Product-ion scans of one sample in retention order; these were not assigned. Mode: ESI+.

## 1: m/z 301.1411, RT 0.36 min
• 301.1418 → 100
• 106.0654 → 17
• 164.9197 → 14
• 186.9121 → 5
• 90.9770 → 4
• 232.9077 → 3
• 102.0919 → 3
• 180.9407 → 2
• 276.0113 → 2
• 80.9482 → 2
• 232.9340 → 2
• 94.0470 → 2

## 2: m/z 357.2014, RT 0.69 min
• 59.0612 → 100
• 301.0213 → 27
• 237.0499 → 16
• 80.9485 → 8
• 82.9456 → 5
• 103.0759 → 5
• 298.1172 → 3
• 74.0971 → 3
• 88.1126 → 3
• 102.1280 → 2
• 85.0293 → 2
• 89.0604 → 2

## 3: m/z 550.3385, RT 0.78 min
• 126.1279 → 100
• 275.2116 → 63
• 276.1342 → 14
• 276.2147 → 7
• 56.0503 → 4
• 127.1314 → 4
• 59.0612 → 3

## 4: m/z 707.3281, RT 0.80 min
• 403.1865 → 100
• 373.1385 → 19
• 492.2136 → 19
• 404.1909 → 15
• 388.1631 → 15
• 524.2397 → 14
• 556.2650 → 7
• 555.2575 → 7
• 194.0815 → 5
• 611.2505 → 5
• 152.0707 → 4
• 493.2181 → 3
• 643.2763 → 3
• 525.2436 → 3
• 508.2076 → 3
• 253.0948 → 3
• 389.1682 → 2
• 374.1426 → 2
• 210.1126 → 2

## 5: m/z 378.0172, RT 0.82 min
• 157.9325 → 100
• 378.0172 → 35
• 198.9591 → 16
• 116.9063 → 14
• 345.9910 → 8
• 102.1282 → 3
• 158.9363 → 2

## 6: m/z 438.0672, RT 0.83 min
• 59.0612 → 100
• 159.9296 → 6
• 380.0145 → 5
• 60.0645 → 2
• 338.2327 → 2

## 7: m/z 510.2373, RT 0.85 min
• 465.1804 → 100
• 331.1303 → 51
• 433.1539 → 39
• 175.0154 → 25
• 387.1930 → 22
• 117.0103 → 19
• 377.0915 → 18
• 83.0498 → 18
• 510.2391 → 16
• 466.1836 → 14
• 409.1175 → 12
• 181.0261 → 10
• 147.0206 → 8
• 275.0676 → 7
• 165.0311 → 6
• 321.0287 → 6
• 332.1339 → 5
• 184.0733 → 5
• 369.1833 → 5
• 231.0779 → 5
• 434.1563 → 5
• 57.0702 → 4
• 227.0465 → 4
• 101.0603 → 3
• 104.1075 → 3
• 313.1199 → 3
• 189.0314 → 3
• 71.0499 → 2

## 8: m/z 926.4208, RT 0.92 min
• 495.1908 → 100
• 119.0858 → 61
• 439.1287 → 24
• 83.0498 → 24
• 415.2113 → 23
• 181.0259 → 22
• 195.0417 → 17
• 135.0806 → 17
• 369.1816 → 16
• 313.1200 → 15
• 496.1944 → 14
• 127.0156 → 8
• 227.0465 → 5
• 107.0859 → 5
• 283.1099 → 4
• 281.1383 → 3
• 179.0477 → 3
• 175.0157 → 3
• 69.0342 → 3
• 416.2157 → 3
• 120.0892 → 3
• 84.0814 → 3
• 165.0317 → 3
• 189.0316 → 3
• 370.1864 → 2
• 91.0546 → 2
• 70.0659 → 2
• 440.1310 → 2

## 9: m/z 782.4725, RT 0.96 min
• 318.3004 → 100
• 256.2632 → 29
• 274.2738 → 29
• 275.2773 → 21
• 319.3038 → 10
• 88.0762 → 10
• 184.0731 → 5
• 257.2675 → 4
• 102.0917 → 4
• 70.0658 → 3
• 276.2810 → 3
• 300.2899 → 3
• 288.2888 → 2
• 86.0971 → 2

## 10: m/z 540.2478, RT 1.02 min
• 495.1908 → 100
• 195.0417 → 40
• 83.0498 → 34
• 181.0258 → 26
• 439.1278 → 26
• 313.1198 → 17
• 496.1944 → 16
• 369.1824 → 16
• 127.0157 → 9
• 540.2488 → 8
• 165.0312 → 6
• 189.0312 → 6
• 227.0463 → 6
• 179.0468 → 5
• 283.1096 → 4
• 57.0709 → 4
• 113.0007 → 4
• 440.1353 → 3
• 370.1871 → 3
• 175.0161 → 3
• 147.1176 → 3
• 59.0614 → 2
• 209.0583 → 2

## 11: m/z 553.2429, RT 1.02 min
• 59.0612 → 100
• 451.1641 → 25
• 88.1126 → 20
• 452.1684 → 11
• 331.1300 → 9
• 395.1021 → 9
• 175.0153 → 5
• 165.0310 → 5
• 83.0497 → 5
• 387.1943 → 4
• 433.1529 → 3
• 377.0922 → 3
• 553.2350 → 3
• 117.0105 → 3
• 332.1317 → 3
• 275.0696 → 2

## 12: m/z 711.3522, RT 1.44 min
• 59.0612 → 100
• 711.3530 → 24
• 74.0971 → 18

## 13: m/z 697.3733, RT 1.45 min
• 59.0612 → 100
• 697.3740 → 27
• 653.3010 → 13
• 181.0261 → 6
• 369.1835 → 6
• 83.0496 → 5
• 597.2394 → 4
• 163.1119 → 4
• 313.1204 → 3
• 219.1749 → 3
• 651.3235 → 2

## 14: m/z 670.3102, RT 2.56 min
• 653.2819 → 100
• 99.0268 → 49
• 597.2195 → 46
• 541.1578 → 37
• 654.2894 → 29
• 329.0971 → 25
• 195.0419 → 25
• 83.0497 → 23
• 181.0257 → 22
• 57.0708 → 16
• 147.1165 → 14
• 598.2233 → 13
• 409.0632 → 12
• 353.0013 → 12
• 613.2653 → 9
• 369.1820 → 9
• 313.1204 → 9
• 485.0948 → 8
• 273.0354 → 8
• 542.1583 → 8
• 251.0475 → 6
• 59.0612 → 4
• 175.0155 → 4
• 91.9298 → 4
• 614.2729 → 4
• 370.1877 → 3
• 283.1089 → 3
• 113.0000 → 2

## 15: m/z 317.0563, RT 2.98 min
• 317.0560 → 100
• 231.0558 → 43
• 289.0611 → 42
• 243.0555 → 5
• 271.0503 → 2
• 290.0638 → 2
• 90.9771 → 2
• 248.9647 → 1
• 232.0602 → 1
• 187.1121 → 1

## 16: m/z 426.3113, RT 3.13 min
• 390.3343 → 100
• 426.3106 → 32
• 391.3378 → 18
• 376.3189 → 8
• 88.1127 → 4
• 59.0612 → 4

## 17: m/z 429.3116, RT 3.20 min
• 390.3342 → 100
• 391.3377 → 58
• 429.3101 → 20
• 392.3395 → 17
• 174.1489 → 10
• 59.0611 → 7
• 85.0652 → 6
• 377.3218 → 5
• 361.0190 → 4
• 376.3182 → 4
• 71.0861 → 3
• 338.3423 → 3
• 95.0860 → 2
• 297.2785 → 2
• 57.0708 → 2
• 393.3375 → 2
• 98.0967 → 2

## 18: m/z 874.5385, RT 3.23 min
• 184.0734 → 100
• 86.0971 → 25
• 125.0001 → 15
• 874.5358 → 10
• 91.9289 → 4
• 104.1081 → 3
• 185.0772 → 2

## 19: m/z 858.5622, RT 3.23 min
• 184.0734 → 100
• 86.0971 → 18
• 858.5622 → 12
• 125.0001 → 9
• 60.0816 → 5
• 185.0767 → 4
• 831.4873 → 2
• 104.1076 → 2
• 70.0659 → 2

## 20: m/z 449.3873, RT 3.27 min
• 59.0612 → 100
• 336.3261 → 18
• 368.3524 → 16
• 404.3292 → 8
• 149.0236 → 6
• 319.2989 → 5
• 369.3549 → 3
• 81.0704 → 3
• 88.1126 → 3
• 83.0861 → 3
• 109.1015 → 3
• 95.0859 → 3
• 69.0707 → 3
• 150.0273 → 2
• 60.0646 → 2
• 337.3308 → 2

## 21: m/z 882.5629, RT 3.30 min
• 184.0734 → 100
• 86.0970 → 17
• 882.5620 → 15
• 124.9999 → 10
• 185.0771 → 4
• 661.4998 → 3

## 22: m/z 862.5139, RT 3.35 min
• 184.0734 → 100
• 86.0970 → 21
• 862.5198 → 15
• 125.0000 → 10
• 643.4917 → 7
• 185.0769 → 4
• 60.0817 → 3
• 104.1075 → 2

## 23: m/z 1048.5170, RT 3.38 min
• 184.0734 → 100
• 86.0971 → 23
• 1048.5165 → 20
• 125.0000 → 15
• 185.0770 → 5
• 98.9846 → 3
• 198.0895 → 2

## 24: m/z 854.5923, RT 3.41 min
• 184.0734 → 100
• 86.0971 → 22
• 125.0001 → 11
• 854.6007 → 10
• 185.0771 → 5
• 60.0816 → 4
• 635.4633 → 3

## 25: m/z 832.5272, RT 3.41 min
• 184.0734 → 100
• 86.0970 → 18
• 125.0001 → 12
• 832.5193 → 10
• 219.1742 → 6
• 185.0767 → 5
• 60.0815 → 3

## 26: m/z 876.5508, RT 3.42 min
• 184.0734 → 100
• 86.0971 → 22
• 876.5504 → 16
• 125.0000 → 11
• 185.0769 → 6
• 693.5048 → 4
• 104.1074 → 3

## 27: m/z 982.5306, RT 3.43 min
• 184.0734 → 100
• 86.0971 → 20
• 125.0000 → 12
• 982.5252 → 7
• 185.0774 → 7
• 914.5253 → 6
• 946.5528 → 5
• 71.0738 → 2
• 913.5244 → 2
• 98.9847 → 2
• 912.5155 → 2

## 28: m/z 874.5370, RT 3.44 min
• 184.0734 → 100
• 86.0971 → 22
• 874.5325 → 11
• 125.0001 → 10
• 185.0773 → 3
• 104.1074 → 2

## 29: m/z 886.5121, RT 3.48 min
• 184.0734 → 100
• 86.0970 → 24
• 886.5056 → 18
• 125.0000 → 12
• 185.0768 → 5
• 629.4761 → 4
• 146.9816 → 2
• 630.4789 → 2

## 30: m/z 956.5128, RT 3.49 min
• 184.0734 → 100
• 86.0970 → 21
• 956.5152 → 15
• 125.0000 → 13
• 185.0770 → 6
• 198.0896 → 3
• 71.0737 → 2

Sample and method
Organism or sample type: Homo sapiens
Material: plasma
Extract: chloroform/methanol (2:1)
Title: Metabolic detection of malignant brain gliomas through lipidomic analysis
